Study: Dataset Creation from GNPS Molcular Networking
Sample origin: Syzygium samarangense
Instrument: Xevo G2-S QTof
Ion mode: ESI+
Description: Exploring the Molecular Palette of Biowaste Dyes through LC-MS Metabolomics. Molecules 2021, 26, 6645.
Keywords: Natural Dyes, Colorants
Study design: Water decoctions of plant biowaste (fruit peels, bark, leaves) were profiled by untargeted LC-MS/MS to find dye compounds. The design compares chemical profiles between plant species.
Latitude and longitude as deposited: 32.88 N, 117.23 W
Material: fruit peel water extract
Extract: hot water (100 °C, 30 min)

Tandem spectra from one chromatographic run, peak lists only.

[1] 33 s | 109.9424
{62.0258, 2303}|{66.0215, 2546}|{68.0164, 1333}|{68.9833, 10000}|{69.9964, 6665}|{70.9773, 3940}|{71.9511, 3030}|{72.9350, 3394}|{78.0090, 970}|{79.0025, 1455}|{79.9967, 1152}|{82.0113, 1030}|{83.0149, 1273}|{87.0007, 1091}|{88.0036, 1091}|{89.0026, 970}|{94.9593, 1030}|{95.9628, 909}|{97.9554, 1576}|{98.9542, 848}

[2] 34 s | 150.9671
{66.0165, 2710}|{68.9799, 4209}|{69.9827, 409}|{70.9790, 409}|{82.0131, 481}|{110.0075, 10000}|{111.0098, 1161}|{112.0058, 1128}

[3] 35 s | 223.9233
{126.9745, 635}|{129.1068, 406}|{138.9712, 1488}|{139.9764, 622}|{140.9707, 487}|{154.9691, 1251}|{156.9699, 548}|{182.9639, 10000}|{183.9699, 2319}|{184.9620, 2739}|{185.9679, 433}|{200.9745, 1353}|{201.9822, 764}|{202.9721, 791}

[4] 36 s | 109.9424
{66.0182, 1696}|{68.0215, 519}|{68.9833, 10000}|{69.9862, 2422}|{70.9790, 1799}|{71.9493, 1869}|{72.0761, 623}|{72.9402, 484}|{82.0150, 934}|{83.0615, 484}|{84.0809, 554}|{86.9434, 450}|{87.9978, 623}|{88.9891, 484}|{91.0116, 484}|{93.0470, 1038}|{95.0112, 519}|{97.0825, 484}|{97.9533, 554}|{98.9684, 934}

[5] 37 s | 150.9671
{66.0165, 2107}|{68.9799, 3867}|{69.9827, 453}|{82.0131, 476}|{110.0075, 10000}|{111.0098, 1033}|{112.0058, 917}

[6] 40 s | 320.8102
{122.9219, 10000}|{124.9240, 1093}|{236.9042, 1089}

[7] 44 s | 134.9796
{63.0256, 2062}|{73.0276, 10000}

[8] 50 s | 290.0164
{146.0194, 536}|{155.0303, 1002}|{161.0307, 779}|{170.0301, 933}|{182.0352, 1056}|{191.0383, 7319}|{200.0416, 10000}

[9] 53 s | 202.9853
{96.0450, 2018}|{97.0261, 728}|{102.0555, 1410}|{114.0527, 1219}|{126.0539, 1454}|{128.0697, 6901}|{138.0538, 667}|{142.0562, 588}|{146.9803, 487}|{156.0638, 10000}|{157.0699, 705}|{168.0668, 458}

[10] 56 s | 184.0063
{86.0946, 9038}|{124.9995, 10000}

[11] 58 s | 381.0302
{136.0752, 3374}|{156.0791, 3006}|{184.0671, 3252}|{200.0502, 9938}|{203.0916, 7302}|{219.1453, 6380}|{221.0972, 3620}|{235.0279, 3006}|{249.1160, 3495}|{262.9800, 4050}|{272.9978, 2944}|{275.9911, 3558}|{281.1682, 4109}|{290.0754, 4417}|{291.9987, 3682}|{293.0660, 10000}|{294.0055, 2822}|{316.0208, 3129}|{333.9974, 3006}|{364.0074, 3866}|{365.1364, 7364}|{378.6698, 3129}

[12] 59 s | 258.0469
{104.1079, 10000}|{105.1124, 521}|{125.0017, 491}|{127.0391, 485}|{129.1021, 1503}|{133.0633, 551}|{139.9522, 503}|{155.0812, 2299}|{183.0774, 8550}|{184.0782, 1161}|{194.0448, 401}|{212.1061, 431}
